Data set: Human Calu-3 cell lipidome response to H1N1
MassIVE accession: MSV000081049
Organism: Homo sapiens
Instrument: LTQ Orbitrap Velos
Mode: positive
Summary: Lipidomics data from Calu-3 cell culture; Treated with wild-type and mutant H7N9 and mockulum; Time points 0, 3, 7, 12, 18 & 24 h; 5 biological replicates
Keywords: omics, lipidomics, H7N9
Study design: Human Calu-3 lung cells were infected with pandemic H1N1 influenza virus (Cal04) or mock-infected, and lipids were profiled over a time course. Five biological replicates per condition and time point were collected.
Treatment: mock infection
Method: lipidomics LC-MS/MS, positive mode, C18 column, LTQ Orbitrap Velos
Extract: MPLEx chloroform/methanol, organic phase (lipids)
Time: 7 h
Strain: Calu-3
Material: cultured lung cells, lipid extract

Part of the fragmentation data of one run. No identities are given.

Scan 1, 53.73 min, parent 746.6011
183.998 ... 1000; 185.009 ... 147; 386.347 ... 38; 481.295 ... 33; 605.501 ... 84; 623.629 ... 33; 703.500 ... 373

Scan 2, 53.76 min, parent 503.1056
147.066 ... 71; 149.045 ... 1000; 167.055 ... 157; 221.084 ... 191; 239.095 ... 68; 281.051 ... 513; 299.061 ... 573; 326.965 ... 112;
341.018 ... 114; 344.976 ... 456; 359.028 ... 136; 415.036 ... 192

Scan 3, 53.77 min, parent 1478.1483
718.592 ... 1000; 732.633 ... 102; 734.626 ... 200; 744.629 ... 327; 748.719 ... 40; 758.643 ... 36; 760.622 ... 688; 761.651 ... 36;
774.724 ... 143; 943.771 ... 101; 1419.144 ... 69

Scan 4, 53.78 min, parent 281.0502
265.020 ... 200; 266.020 ... 11; 266.999 ... 46; 281.051 ... 1000

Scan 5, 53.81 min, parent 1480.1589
718.661 ... 942; 719.646 ... 1000; 720.713 ... 164; 732.695 ... 90; 733.689 ... 121; 734.661 ... 167; 735.656 ... 174; 744.638 ... 242;
745.662 ... 323; 746.600 ... 67; 760.671 ... 569; 761.637 ... 685; 762.608 ... 134; 774.657 ... 101; 775.700 ... 121; 943.703 ... 70;
944.691 ... 101; 1420.139 ... 93

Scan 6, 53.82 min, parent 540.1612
149.045 ... 961; 150.043 ... 217; 151.041 ... 698; 223.081 ... 152; 281.051 ... 300; 282.051 ... 247; 283.048 ... 849; 284.048 ... 292;
285.046 ... 388; 299.061 ... 303; 300.062 ... 261; 301.059 ... 1000; 302.059 ... 330; 303.056 ... 445; 346.973 ... 362; 347.974 ... 165;
348.971 ... 257; 419.033 ... 215

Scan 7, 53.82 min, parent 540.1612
283.018 ... 107; 285.013 ... 42; 507.118 ... 305; 523.114 ... 1000; 523.733 ... 36

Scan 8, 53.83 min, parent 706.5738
184.028 ... 132; 266.245 ... 722; 268.282 ... 49; 420.303 ... 35; 552.592 ... 24; 706.573 ... 1000

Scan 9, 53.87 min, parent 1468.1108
605.588 ... 34; 707.840 ... 164; 708.893 ... 115; 709.765 ... 92; 721.519 ... 30; 734.536 ... 773; 735.688 ... 1000; 736.635 ... 722;
746.502 ... 97; 748.748 ... 257; 749.752 ... 276; 762.912 ... 209; 763.688 ... 111; 847.878 ... 35; 854.623 ... 102; 919.779 ... 185;
1359.324 ... 49

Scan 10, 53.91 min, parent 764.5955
184.073 ... 1000; 185.077 ... 448; 186.077 ... 463; 187.081 ... 107

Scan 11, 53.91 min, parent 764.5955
184.035 ... 1000; 185.022 ... 404; 186.075 ... 400; 187.119 ... 49; 505.535 ... 47; 666.745 ... 79; 667.515 ... 46; 705.569 ... 153

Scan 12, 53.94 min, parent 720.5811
184.053 ... 1000; 185.050 ... 259; 186.161 ... 111

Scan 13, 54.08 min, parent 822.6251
184.053 ... 241; 185.069 ... 46; 507.438 ... 45; 566.385 ... 63; 639.414 ... 1000; 640.510 ... 39; 763.476 ... 361; 765.441 ... 48

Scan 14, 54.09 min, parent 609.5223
147.111 ... 117; 155.138 ... 71; 211.168 ... 84; 219.116 ... 104; 239.141 ... 78; 261.224 ... 123; 263.252 ... 116; 267.247 ... 91;
279.303 ... 1000; 285.288 ... 94; 305.365 ... 125; 407.354 ... 103; 497.432 ... 187; 509.447 ... 61; 535.613 ... 107; 553.332 ... 123;
573.699 ... 80; 591.524 ... 463

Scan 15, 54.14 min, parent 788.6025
184.089 ... 1000; 185.005 ... 343; 186.098 ... 57; 211.949 ... 74; 343.372 ... 83; 351.032 ... 36; 369.276 ... 79; 492.504 ... 54;
505.414 ... 41; 506.233 ... 35; 524.300 ... 32; 605.633 ... 43; 665.689 ... 47; 668.555 ... 30; 729.503 ... 168; 745.583 ... 330;
788.603 ... 399

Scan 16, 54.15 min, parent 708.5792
184.073 ... 1000; 185.077 ... 263; 186.077 ... 114

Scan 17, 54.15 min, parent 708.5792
184.056 ... 324; 185.128 ... 158; 186.066 ... 104; 266.311 ... 44; 269.215 ... 31; 371.050 ... 54; 484.343 ... 140; 554.382 ... 48;
558.488 ... 35; 561.580 ... 141; 562.650 ... 897; 583.795 ... 59; 584.699 ... 1000; 648.447 ... 130

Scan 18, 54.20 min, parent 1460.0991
90.116 ... 71; 104.041 ... 64; 184.073 ... 1000; 227.765 ... 69; 290.771 ... 66; 308.024 ... 71; 478.048 ... 70; 541.215 ... 67;
775.049 ... 68; 869.120 ... 65; 940.102 ... 65; 940.212 ... 61; 1297.900 ... 274; 1298.530 ... 209; 1324.647 ... 72; 1327.456 ... 79;
1354.912 ... 77; 1443.719 ... 84

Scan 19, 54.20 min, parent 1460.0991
551.714 ... 101; 692.642 ... 712; 716.688 ... 201; 718.652 ... 372; 730.733 ... 98; 732.696 ... 109; 742.677 ... 363; 744.599 ... 359;
768.670 ... 1000; 782.738 ... 49; 795.961 ... 58; 808.710 ... 50; 875.794 ... 77; 927.720 ... 167; 1152.902 ... 95; 1400.085 ... 118;
1401.367 ... 100; 1444.181 ... 138

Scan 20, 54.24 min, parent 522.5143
252.268 ... 80; 253.272 ... 142; 254.275 ... 64; 264.268 ... 552; 265.272 ... 1000; 266.275 ... 534; 282.279 ... 94; 283.282 ... 209;
284.285 ... 117; 504.505 ... 39; 522.514 ... 38

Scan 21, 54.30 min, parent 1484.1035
692.626 ... 85; 720.687 ... 58; 734.737 ... 200; 744.461 ... 72; 760.690 ... 1000; 764.927 ... 80; 768.694 ... 61; 777.831 ... 57;
780.528 ... 40; 782.644 ... 57; 784.655 ... 113; 929.566 ... 74; 946.891 ... 73; 952.048 ... 40; 1000.537 ... 40; 1045.746 ... 60;
1299.136 ... 49; 1425.142 ... 47

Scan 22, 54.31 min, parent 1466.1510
705.636 ... 54; 706.604 ... 1000; 720.648 ... 99; 760.574 ... 695; 761.509 ... 45; 774.626 ... 135; 889.684 ... 36; 943.678 ... 91;
1407.168 ... 52

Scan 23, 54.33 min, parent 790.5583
146.982 ... 136; 184.073 ... 1000; 185.077 ... 207; 186.077 ... 228; 585.526 ... 47; 607.505 ... 117; 731.495 ... 224

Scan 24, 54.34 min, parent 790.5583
184.233 ... 37; 525.539 ... 40; 605.801 ... 51; 607.700 ... 107; 692.601 ... 40; 730.621 ... 40; 731.690 ... 1000; 747.540 ... 171

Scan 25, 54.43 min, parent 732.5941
182.203 ... 90; 266.273 ... 642; 267.228 ... 104; 269.226 ... 75; 292.303 ... 1000; 464.384 ... 60; 587.628 ... 221; 607.723 ... 38;
608.620 ... 662; 609.633 ... 470; 626.654 ... 74

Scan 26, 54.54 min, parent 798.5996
184.019 ... 609; 185.004 ... 58; 186.094 ... 32; 412.338 ... 46; 615.578 ... 62; 657.575 ... 54; 675.661 ... 46; 739.604 ... 1000;
755.505 ... 312

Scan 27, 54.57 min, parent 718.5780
184.069 ... 1000; 184.964 ... 129; 578.573 ... 137

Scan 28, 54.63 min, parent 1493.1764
706.676 ... 192; 707.644 ... 267; 708.734 ... 105; 732.703 ... 125; 733.714 ... 235; 734.644 ... 936; 735.681 ... 236; 748.716 ... 173;
760.627 ... 1000; 761.642 ... 488; 762.703 ... 106; 774.738 ... 210; 775.736 ... 121; 786.700 ... 109; 787.746 ... 303; 788.761 ... 157;
943.796 ... 86; 1435.163 ... 87

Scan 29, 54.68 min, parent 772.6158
184.118 ... 1000; 185.085 ... 341; 631.611 ... 63; 660.929 ... 37; 674.577 ... 121; 729.631 ... 183

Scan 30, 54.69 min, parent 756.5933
184.110 ... 111; 235.161 ... 50; 431.295 ... 50; 473.524 ... 69; 474.478 ... 152; 489.835 ... 95; 506.491 ... 64; 573.396 ... 124;
611.653 ... 48; 631.698 ... 190; 632.669 ... 166; 633.629 ... 1000; 697.646 ... 393; 698.617 ... 84; 713.544 ... 348; 739.478 ... 56;
748.228 ... 120
